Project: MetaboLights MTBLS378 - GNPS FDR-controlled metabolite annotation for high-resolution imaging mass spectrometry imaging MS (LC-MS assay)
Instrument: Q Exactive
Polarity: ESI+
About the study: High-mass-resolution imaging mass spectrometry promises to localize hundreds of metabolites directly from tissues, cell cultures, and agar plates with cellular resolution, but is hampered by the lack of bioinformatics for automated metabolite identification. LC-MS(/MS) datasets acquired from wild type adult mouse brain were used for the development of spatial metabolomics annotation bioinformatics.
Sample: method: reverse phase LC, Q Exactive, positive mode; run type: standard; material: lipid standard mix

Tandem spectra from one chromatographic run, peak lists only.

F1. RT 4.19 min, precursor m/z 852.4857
mz,intensity
86.097,17
184.073,100
852.493,24

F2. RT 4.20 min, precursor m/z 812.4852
mz,intensity
86.097,14
104.108,4
184.073,100

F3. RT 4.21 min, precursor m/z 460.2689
mz,intensity
69.034,4
119.086,100
135.080,29
184.073,9
281.139,5
415.211,53
460.269,67

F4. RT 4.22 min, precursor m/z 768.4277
mz,intensity
71.092,7
71.096,5
86.097,12
184.073,100

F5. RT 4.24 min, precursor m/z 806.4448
mz,intensity
70.988,21
86.097,14
125.000,6
184.073,100
806.449,21

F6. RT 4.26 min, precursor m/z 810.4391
mz,intensity
86.097,11
104.107,4
125.000,4
184.073,100
810.448,17

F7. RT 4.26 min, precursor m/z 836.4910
mz,intensity
86.097,11
184.073,100
836.493,22

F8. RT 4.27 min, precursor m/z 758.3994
mz,intensity
86.097,11
125.000,4
184.073,100
758.409,31

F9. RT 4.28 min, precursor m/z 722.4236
mz,intensity
86.097,10
125.000,4
184.073,100
722.423,33

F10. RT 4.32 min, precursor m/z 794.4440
mz,intensity
86.097,11
104.107,4
125.000,5
184.073,100
794.444,23

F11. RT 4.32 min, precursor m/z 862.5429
mz,intensity
86.097,12
125.000,4
184.073,100
844.528,5
862.542,34

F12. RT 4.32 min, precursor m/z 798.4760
mz,intensity
86.097,13
184.073,100
798.479,21

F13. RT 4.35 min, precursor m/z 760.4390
mz,intensity
86.097,13
125.000,5
184.073,100
185.077,12

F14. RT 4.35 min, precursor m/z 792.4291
mz,intensity
86.097,11
125.000,5
184.073,100
792.430,25

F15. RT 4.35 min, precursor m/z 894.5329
mz,intensity
71.074,4
86.097,10
125.000,5
184.073,100
894.535,31

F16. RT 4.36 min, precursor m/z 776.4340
mz,intensity
86.097,12
125.000,4
184.073,100
776.435,23

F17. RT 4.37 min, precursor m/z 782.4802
mz,intensity
86.097,11
184.073,100
782.482,28

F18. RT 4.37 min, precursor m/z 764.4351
mz,intensity
86.097,12
125.000,5
184.073,100
764.438,19

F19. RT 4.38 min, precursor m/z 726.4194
mz,intensity
86.097,12
184.073,100
185.076,6
726.416,30

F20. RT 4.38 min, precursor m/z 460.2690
mz,intensity
69.034,5
119.086,100
135.081,28
184.073,9
281.138,5
415.212,47
460.269,56

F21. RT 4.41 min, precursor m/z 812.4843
mz,intensity
86.097,12
125.000,6
184.073,100

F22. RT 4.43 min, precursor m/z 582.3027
mz,intensity
86.097,12
184.073,100
582.302,53

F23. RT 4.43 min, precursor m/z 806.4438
mz,intensity
70.984,14
70.988,6
86.097,13
125.000,6
184.073,100
806.452,26

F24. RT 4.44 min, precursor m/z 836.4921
mz,intensity
71.093,20
86.097,16
184.074,100
836.492,27

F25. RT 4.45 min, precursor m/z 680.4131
mz,intensity
71.007,6
71.011,29
86.097,10
184.073,100
680.411,22

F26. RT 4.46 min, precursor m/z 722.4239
mz,intensity
86.097,11
125.000,4
184.073,100
722.423,32

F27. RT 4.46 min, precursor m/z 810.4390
mz,intensity
71.016,15
86.097,14
125.000,5
184.073,100

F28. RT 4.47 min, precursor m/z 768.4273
mz,intensity
86.097,11
184.073,100

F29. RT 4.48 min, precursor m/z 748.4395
mz,intensity
86.097,12
125.000,5
184.073,100
748.437,26

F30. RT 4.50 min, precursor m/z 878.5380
mz,intensity
86.097,11
184.073,100
878.538,32

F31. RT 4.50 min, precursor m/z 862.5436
mz,intensity
86.097,10
184.073,100
844.531,5
862.544,34

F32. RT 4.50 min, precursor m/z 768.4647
mz,intensity
86.097,12
125.000,4
184.073,100
185.077,6
768.455,17

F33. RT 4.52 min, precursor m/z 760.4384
mz,intensity
86.097,13
184.073,100
185.077,15
743.426,4

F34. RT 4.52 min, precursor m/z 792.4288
mz,intensity
86.097,11
125.000,4
184.073,100
792.430,24

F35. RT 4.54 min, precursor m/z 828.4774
mz,intensity
86.097,15
184.073,100

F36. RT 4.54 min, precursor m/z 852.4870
mz,intensity
71.071,34
86.097,15
184.073,100
723.588,4
852.499,28

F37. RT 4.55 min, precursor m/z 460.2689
mz,intensity
69.034,5
107.086,4
119.086,100
135.080,28
184.073,10
281.139,6
415.212,58
460.269,63

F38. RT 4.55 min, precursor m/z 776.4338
mz,intensity
86.097,11
125.000,5
184.073,100
776.435,23

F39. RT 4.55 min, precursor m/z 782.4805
mz,intensity
86.097,11
125.000,4
184.073,100
782.484,26

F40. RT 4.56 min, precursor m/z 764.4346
mz,intensity
86.097,13
125.000,4
184.073,100
764.436,24

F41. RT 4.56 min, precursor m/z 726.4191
mz,intensity
86.097,12
184.073,100
185.077,4
726.417,29

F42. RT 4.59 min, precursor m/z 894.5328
mz,intensity
86.097,11
125.000,5
184.073,100
894.537,33

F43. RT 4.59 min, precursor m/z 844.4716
mz,intensity
86.097,18
184.073,100
844.470,24

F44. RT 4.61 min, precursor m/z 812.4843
mz,intensity
71.101,9
71.105,5
86.097,13
125.000,5
184.073,100
794.457,6

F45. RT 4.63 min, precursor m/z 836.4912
mz,intensity
86.097,12
184.073,100
836.494,19

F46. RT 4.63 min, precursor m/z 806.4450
mz,intensity
86.097,12
125.001,4
184.073,100
806.456,21

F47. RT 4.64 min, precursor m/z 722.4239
mz,intensity
86.097,10
125.000,4
184.073,100
722.423,35

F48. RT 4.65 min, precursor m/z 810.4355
mz,intensity
70.986,14
86.097,12
125.000,6
184.073,100

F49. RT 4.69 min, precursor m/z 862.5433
mz,intensity
86.097,12
125.001,4
184.073,100
862.543,33

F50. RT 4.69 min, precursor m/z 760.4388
mz,intensity
86.097,13
125.000,6
184.073,100
185.077,15
743.426,5

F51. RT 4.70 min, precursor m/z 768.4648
mz,intensity
86.097,14
184.073,100
768.464,17

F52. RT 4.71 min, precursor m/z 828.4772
mz,intensity
86.097,13
184.073,100
185.078,4

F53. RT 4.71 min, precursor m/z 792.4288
mz,intensity
86.097,11
125.000,5
184.073,100
792.430,22

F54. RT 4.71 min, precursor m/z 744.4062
mz,intensity
86.097,19
184.073,100
335.220,7
561.333,4
744.406,43

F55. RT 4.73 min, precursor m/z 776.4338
mz,intensity
86.097,12
125.000,5
184.073,100
776.434,24

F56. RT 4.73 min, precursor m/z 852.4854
mz,intensity
86.097,16
184.073,100
723.791,6
852.492,29

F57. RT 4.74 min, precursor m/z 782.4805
mz,intensity
86.097,12
184.073,100
782.484,24

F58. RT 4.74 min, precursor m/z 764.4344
mz,intensity
71.070,7
86.097,11
125.000,5
184.073,100
764.436,21

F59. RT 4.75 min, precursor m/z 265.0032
mz,intensity
196.966,6
223.977,5
241.988,11
256.003,100
265.003,55

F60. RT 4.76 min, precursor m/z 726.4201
mz,intensity
86.097,11
184.073,100
543.327,4
726.417,30
